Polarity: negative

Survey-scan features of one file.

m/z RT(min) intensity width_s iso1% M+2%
183.018 8.52 1.0e1 3 - -
199.810 8.52 4.1e0 4 - -
164.021 8.52 2.0e0 6 - -
122.893 8.52 1.1e1 2 - -
127.935 8.52 5.1e0 4 - -
178.840 8.52 4.3e0 3 - -
102.949 8.53 3.1e1 29 - -
134.988 8.53 1.0e1 6 - -
180.975 8.53 3.0e0 4 - -
124.896 8.53 3.0e0 4 - -
687.277 8.53 2.0e0 6 - -
127.874 8.54 2.2e1 7 - -
114.939 8.54 1.0e1 11 - -
187.976 8.54 5.1e0 6 - -
334.806 8.54 3.0e0 3 - -
103.919 8.55 1.4e1 6 - -
190.928 8.55 7.1e0 4 - -
163.919 8.55 4.9e0 4 - -
252.824 8.55 4.1e0 4 - -
134.894 8.56 1.9e1 13 - -
195.806 8.56 1.1e1 5 - -
161.856 8.56 1.0e1 7 - -
180.862 8.56 8.1e0 4 - -
352.851 8.56 7.1e0 3 - -
154.944 8.56 5.1e0 4 - -
152.888 8.56 3.0e0 4 - -
168.847 8.56 2.0e0 3 - -
104.928 8.57 4.1e0 4 - -
144.919 8.57 1.5e1 4 - -
178.976 8.57 8.1e0 3 - -
164.837 8.57 6.1e0 5 - -
135.894 8.57 5.1e0 4 - -
497.716 8.57 3.0e0 4 - -
118.935 8.58 7.1e0 3 - -
127.868 8.60 2.1e1 11 - -
114.936 8.60 1.1e1 5 - -
207.838 8.61 9.1e0 4 - -
156.877 8.61 4.1e0 4 - -
145.930 8.62 1.4e1 6 - -
205.836 8.63 5.1e0 5 - -
656.610 8.63 2.0e0 5 - -
151.878 8.63 6.1e0 5 - -
199.804 8.64 5.1e0 3 - -
143.869 8.65 6.1e0 5 - -
529.686 8.65 4.1e0 3 - -
176.855 8.65 3.0e0 5 - -
110.945 8.65 2.0e0 6 - -
173.874 8.66 1.5e1 6 - -
118.989 8.66 6.1e0 4 - -
168.838 8.66 5.1e0 4 - -
103.923 8.67 1.8e1 5 - -
187.854 8.67 8.1e0 5 - -
270.880 8.67 3.0e0 5 - -
134.896 8.68 1.6e1 4 - -
136.914 8.68 8.1e0 5 - -
221.846 8.68 6.1e0 4 - -
127.872 8.68 2.1e1 5 - -
577.125 8.68 4.1e0 6 - -
187.973 8.68 3.0e0 6 - -
144.917 8.69 8.2e0 3 - -
123.903 8.69 7.1e0 7 - -
117.928 8.70 2.1e1 20 - -
164.842 8.70 6.1e0 3 - -
126.934 8.70 4.1e0 4 - -
270.880 8.70 3.0e0 5 - -
164.903 8.70 2.0e0 4 - -
387.800 8.71 4.1e0 4 - -
100.931 8.72 2.2e1 5 - -
125.877 8.73 2.7e1 5 - -
102.951 8.73 2.6e1 9 - -
119.928 8.73 2.0e0 5 - -
141.864 8.74 7.2e0 3 - -
152.898 8.74 3.0e0 5 - -
249.826 8.74 3.0e0 3 - -
198.862 8.74 3.0e0 5 - -
161.869 8.74 1.2e1 3 - -
161.846 8.74 5.1e0 6 - -
112.987 8.75 7.7e0 10 - -
205.846 8.75 5.6e0 3 - -
100.928 8.76 2.1e1 4 - -
162.836 8.76 1.7e1 6 - -
162.982 8.76 1.2e1 6 - -
270.855 8.76 3.0e0 3 - -
585.325 8.76 2.0e0 4 - -
939.401 8.78 2.0e0 5 - -
137.905 8.78 2.0e0 5 - -
160.847 8.79 1.4e1 7 - -
188.852 8.79 6.0e0 4 - -
105.936 8.79 5.1e0 6 - -
170.873 8.79 3.0e0 3 - -
144.920 8.80 1.6e1 7 - -
287.767 8.80 4.1e0 4 - -
126.883 8.80 4.1e0 2 - -
158.846 8.80 2.0e0 5 - -
171.934 8.81 6.1e0 6 - -
173.871 8.82 1.7e1 5 - -
122.897 8.82 1.2e1 7 - -
180.873 8.82 6.1e0 5 - -
127.872 8.83 2.2e1 16 - -
174.873 8.83 1.5e1 9 20 -
160.842 8.83 1.0e1 8 - -
164.840 8.83 8.1e0 3 - -
112.981 8.84 7.1e0 3 - -
164.921 8.84 2.0e0 4 - -
137.009 8.85 3.9e1 40 - -
114.937 8.85 1.0e1 4 - -
225.900 8.85 6.1e0 5 - -
134.896 8.86 1.6e1 4 - -
168.851 8.86 6.1e0 4 - -
229.018 8.86 3.0e0 5 - -
125.928 8.87 1.8e1 12 - -
262.855 8.87 1.0e1 4 - -
807.433 8.87 3.0e0 3 - -
125.875 8.88 2.8e1 4 - -
103.919 8.88 1.4e1 8 - -
190.918 8.88 7.1e0 4 - -
146.940 8.89 1.4e1 3 - -
349.178 8.90 4.1e0 3 - -
162.982 8.90 1.2e1 4 - -
197.810 8.90 8.1e0 5 - -
104.927 8.90 4.1e0 4 - -
217.866 8.91 7.1e0 3 - -
135.899 8.92 1.1e1 5 - -
128.929 8.92 7.1e0 3 - -
123.907 8.92 5.9e0 4 - -
169.885 8.92 4.1e0 4 - -
173.864 8.93 1.1e1 5 - -
122.891 8.93 9.1e0 6 - -
102.947 8.94 3.0e1 12 - -
101.932 8.95 1.2e1 5 - -
172.865 8.95 8.1e0 4 - -
123.901 8.96 1.0e1 4 - -
168.833 8.96 7.0e0 4 - -
157.868 8.96 6.9e0 8 - -
486.090 8.96 5.6e0 3 - -
556.006 8.96 1.9e1 7 - -
206.970 8.96 1.9e1 5 - -
647.012 8.96 1.8e1 9 - -
118.995 8.96 8.1e0 4 - -
447.117 8.96 6.1e0 5 - -
162.942 8.96 3.0e0 5 - -
512.014 8.97 1.4e1 3 - -
182.889 8.97 4.1e0 5 - -
824.264 8.98 7.1e0 4 - -
118.921 8.98 7.1e0 5 - -
677.092 8.98 3.0e0 4 - -
137.895 8.98 3.0e0 4 - -
217.864 9.00 8.1e0 4 - -
405.256 9.00 7.1e0 3 - -
103.921 9.01 1.5e1 7 - -
168.842 9.01 6.1e0 7 - -
100.930 9.02 2.2e1 2 - -
173.875 9.03 1.2e1 7 - -
161.861 9.03 7.2e0 3 - -
199.859 9.03 5.1e0 3 - -
155.860 9.03 4.1e0 4 - -
162.976 9.04 8.1e0 3 - -
162.847 9.05 1.4e1 3 - -
532.078 9.06 8.3e0 6 - -
134.993 9.06 5.8e0 5 - -
206.974 9.07 1.8e1 6 - -
114.937 9.07 1.5e1 8 - -
164.841 9.07 5.9e0 6 - -
339.194 9.07 8.1e0 5 - -
112.985 9.08 9.5e0 7 - -
190.923 9.08 5.6e0 4 - -
174.876 9.09 1.5e1 4 - -
183.014 9.09 1.2e1 17 - -
197.813 9.09 6.1e0 4 - -
146.939 9.10 1.7e1 12 - -
218.875 9.10 1.3e1 8 - -
182.857 9.10 3.5e0 4 - -
134.892 9.12 1.6e1 5 - -
135.909 9.12 8.1e0 3 - -
125.875 9.12 3.1e1 9 - -
162.988 9.13 1.8e1 7 - -
117.930 9.14 2.4e1 14 - -
162.841 9.14 1.7e1 7 - -
162.984 9.14 1.4e1 7 - -
189.865 9.14 9.1e0 8 - -
118.988 9.14 7.1e0 5 - -
100.932 9.15 2.1e1 8 - -
102.950 9.16 2.9e1 24 - -
174.866 9.16 1.0e1 4 - -
510.030 9.17 1.1e1 6 - -
262.860 9.18 1.2e1 5 - -
199.860 9.18 1.0e1 5 - -
118.995 9.18 8.1e0 4 - -
123.903 9.20 6.1e0 3 - -
125.928 9.22 1.4e1 3 - -
510.045 9.23 8.1e0 4 - -
145.931 9.24 1.3e1 6 - -
101.945 9.24 1.2e1 3 - -
174.879 9.25 1.1e1 6 - -
141.867 9.25 9.1e0 5 - -
199.854 9.25 8.1e0 4 - -
129.873 9.25 6.1e0 4 - -
127.907 9.25 3.0e0 3 - -
127.871 9.26 2.2e1 23 - -
170.829 9.26 1.0e1 6 - -
103.922 9.27 1.6e1 8 - -
405.246 9.27 7.5e0 7 - -
368.985 9.28 9.1e0 6 - -
144.930 9.29 1.6e1 7 - -
135.899 9.29 1.5e1 10 - -
134.987 9.29 1.1e1 8 - -
183.021 9.29 9.1e0 4 - -
293.177 9.30 8.5e0 5 - -
132.900 9.30 3.0e0 3 - -
103.919 9.31 1.4e1 4 - -
510.026 9.31 1.2e1 4 - -
135.905 9.31 7.1e0 4 - -
162.983 9.32 1.3e1 6 - -
100.934 9.33 3.2e1 15 - -
178.980 9.35 1.2e1 8 - -
217.864 9.35 1.1e1 6 - -
215.868 9.35 7.9e0 4 - -
556.012 9.36 8.1e0 4 - -
129.872 9.36 5.1e0 5 - -
104.932 9.36 4.1e0 5 - -
197.809 9.38 1.3e1 3 - -
136.895 9.38 1.2e1 5 - -
145.930 9.39 1.6e1 7 - -
229.024 9.39 5.4e0 7 - -
165.915 9.39 5.3e0 3 - -
102.949 9.39 2.6e1 6 - -
125.874 9.40 3.9e1 10 - -
134.983 9.40 1.4e1 6 - -
368.977 9.41 3.4e1 4 - -
405.275 9.41 1.1e1 3 - -
161.851 9.41 5.1e0 6 - -
118.938 9.41 4.1e0 5 - -
125.930 9.42 1.4e1 8 - -
205.850 9.42 6.6e0 4 - -
178.972 9.42 6.1e0 5 - -
225.902 9.43 5.3e0 4 - -
159.879 9.44 9.3e0 4 - -
134.990 9.45 9.1e0 7 - -
129.870 9.45 5.1e0 3 - -
199.853 9.46 1.0e1 3 - -
172.871 9.46 7.1e0 3 - -
134.895 9.47 1.6e1 5 - -
123.904 9.47 9.1e0 6 - -
727.567 9.47 3.0e0 3 - -
202.927 9.47 2.0e0 5 - -
172.836 9.48 7.9e0 4 - -
252.838 9.48 5.1e0 4 - -
158.922 9.48 3.0e0 4 - -
127.940 9.48 3.0e0 4 - -
368.975 9.49 3.6e1 11 - -
103.920 9.49 2.0e1 4 - -
236.102 9.49 1.8e1 3 - -
195.812 9.49 1.4e1 4 - -
197.806 9.49 1.2e1 2 - -
155.863 9.50 6.1e0 8 - -
114.935 9.50 1.3e1 6 - -
118.934 9.50 1.1e1 4 - -
125.872 9.51 3.6e1 4 - -
125.928 9.51 1.9e1 12 - -
136.887 9.51 7.1e0 6 - -
170.867 9.51 3.0e0 4 - -
144.917 9.52 1.4e1 5 - -
218.874 9.52 1.0e1 4 - -
165.850 9.52 5.1e0 3 - -
182.853 9.52 4.1e0 6 - -
123.938 9.52 3.0e0 5 - -
197.812 9.53 1.2e1 4 - -
171.879 9.53 9.1e0 3 - -
190.937 9.53 7.1e0 2 - -
118.020 9.53 3.0e0 6 - -
142.898 9.53 2.0e0 6 - -
206.971 9.54 1.7e1 6 - -
205.841 9.54 1.0e1 5 - -
164.841 9.54 1.0e1 5 - -
178.979 9.54 9.1e0 6 - -
165.902 9.54 5.1e0 7 - -
134.890 9.55 1.8e1 7 - -
112.984 9.55 9.1e0 4 - -
218.868 9.56 1.2e1 4 - -
141.870 9.56 8.1e0 3 - -
157.862 9.56 7.1e0 6 - -
127.874 9.56 2.5e1 19 - -
146.938 9.56 1.9e1 13 - -
199.856 9.57 1.0e1 5 - -
102.949 9.58 3.3e1 10 - -
173.873 9.59 1.5e1 6 - -
183.012 9.59 1.0e1 3 - -
179.845 9.59 6.1e0 3 - -
112.990 9.61 4.1e0 4 - -
759.543 9.61 3.0e0 3 - -
118.997 9.61 7.1e0 4 - -
722.608 9.61 2.0e0 5 - -
136.893 9.62 1.0e1 5 - -
144.951 9.62 4.1e0 3 - -
105.928 9.62 3.0e0 3 - -
134.993 9.63 1.0e1 5 - -
117.928 9.64 3.0e1 31 - -
334.786 9.64 5.1e0 4 - -
190.888 9.64 4.1e0 3 - -
587.577 9.65 2.0e0 4 - -
265.152 9.66 4.1e0 4 - -
184.861 9.66 3.0e0 6 - -
103.922 9.67 2.3e1 3 - -
218.864 9.67 1.1e1 7 - -
216.855 9.67 1.0e1 4 - -
137.895 9.67 4.1e0 3 - -
174.832 9.67 3.0e0 7 - -
112.987 9.68 6.1e0 4 - -
168.992 9.69 8.1e0 6 - -
189.861 9.70 7.1e0 5 - -
143.984 9.70 4.1e0 4 - -
134.895 9.71 2.4e1 14 - -
206.820 9.71 4.1e0 4 - -
162.839 9.72 1.6e1 14 - -
207.834 9.72 1.1e1 6 - -
295.740 9.72 3.0e0 3 - -
195.912 9.72 3.0e0 4 - -
135.901 9.72 7.1e0 5 - -
217.862 9.73 1.2e1 5 - -
187.851 9.73 7.1e0 7 - -
187.981 9.73 4.1e0 4 - -
100.932 9.74 2.7e1 24 - -
405.266 9.75 1.2e1 9 - -
146.934 9.76 1.3e1 3 - -
114.931 9.76 1.3e1 4 - -
206.971 9.76 1.2e1 3 - -
160.843 9.77 1.7e1 6 - -
143.939 9.77 3.0e0 5 - -
125.873 9.78 4.1e1 25 - -
100.927 9.78 1.4e1 7 - -
163.913 9.78 2.0e0 3 - -
134.990 9.78 1.3e1 5 - -
145.928 9.78 1.1e1 5 - -
215.865 9.78 8.1e0 6 - -
159.868 9.78 8.1e0 5 - -
188.847 9.78 5.1e0 5 - -
174.871 9.79 1.1e1 4 - -
155.865 9.79 6.1e0 3 - -
173.872 9.83 1.7e1 5 - -
127.874 9.83 2.2e1 6 - -
122.892 9.83 9.1e0 4 - -
112.987 9.84 6.1e0 4 - -
119.918 9.84 6.1e0 4 - -
485.279 9.87 2.0e1 7 - -
134.986 9.87 8.1e0 5 - -
112.984 9.89 1.1e1 6 - -
172.832 9.89 1.0e1 7 - -
531.282 9.91 1.1e1 6 - -
359.786 9.92 3.5e0 5 - -
160.919 9.92 3.1e0 4 - -
136.894 9.93 8.7e0 3 - -
176.856 9.93 6.1e0 3 - -
151.873 9.93 3.0e0 4 - -
124.887 9.93 3.0e0 4 - -
143.982 9.93 2.0e0 4 - -
100.932 9.94 2.5e1 9 - -
103.924 9.94 1.5e1 8 - -
102.946 9.94 2.2e1 8 - -
145.930 9.94 1.6e1 3 - -
135.897 9.94 1.1e1 4 - -
155.873 9.94 9.1e0 4 - -
134.988 9.95 1.3e1 3 - -
178.980 9.95 8.7e0 5 - -
125.931 9.96 1.6e1 16 - -
123.899 9.96 7.1e0 5 - -
199.851 9.97 1.1e1 3 - -
130.888 9.97 4.1e0 4 - -
183.017 9.99 1.5e1 9 - -
119.919 9.99 3.0e0 4 - -
103.920 10.00 1.9e1 20 - -
241.787 10.00 2.0e0 4 - -
206.977 10.00 1.8e1 5 - -
159.873 10.01 1.0e1 8 - -
124.893 10.01 4.1e0 2 - -
218.867 10.02 9.1e0 5 - -
126.935 10.03 5.1e0 6 - -
118.995 10.05 7.1e0 4 - -
102.950 10.06 2.9e1 9 - -
134.989 10.06 1.0e1 4 - -
122.890 10.06 8.2e0 5 - -
161.919 10.06 3.0e0 5 - -
117.927 10.07 2.9e1 13 - -
675.362 10.07 1.7e1 4 - -
146.935 10.08 9.1e0 4 - -
112.987 10.08 7.1e0 5 - -
100.935 10.09 2.2e1 2 - -
162.844 10.09 2.0e1 6 - -
197.808 10.09 1.9e1 3 - -
141.872 10.09 1.1e1 4 - -
153.873 10.09 7.6e0 4 - -
162.980 10.11 1.6e1 9 - -
101.927 10.11 7.6e0 4 - -
388.798 10.11 3.0e0 6 - -
190.842 10.12 5.1e0 4 - -
197.811 10.13 1.9e1 8 - -
183.009 10.13 1.0e1 5 - -
208.820 10.13 8.1e0 6 - -
102.950 10.14 3.2e1 3 - -
114.936 10.14 1.9e1 11 - -
188.854 10.14 5.9e0 7 - -
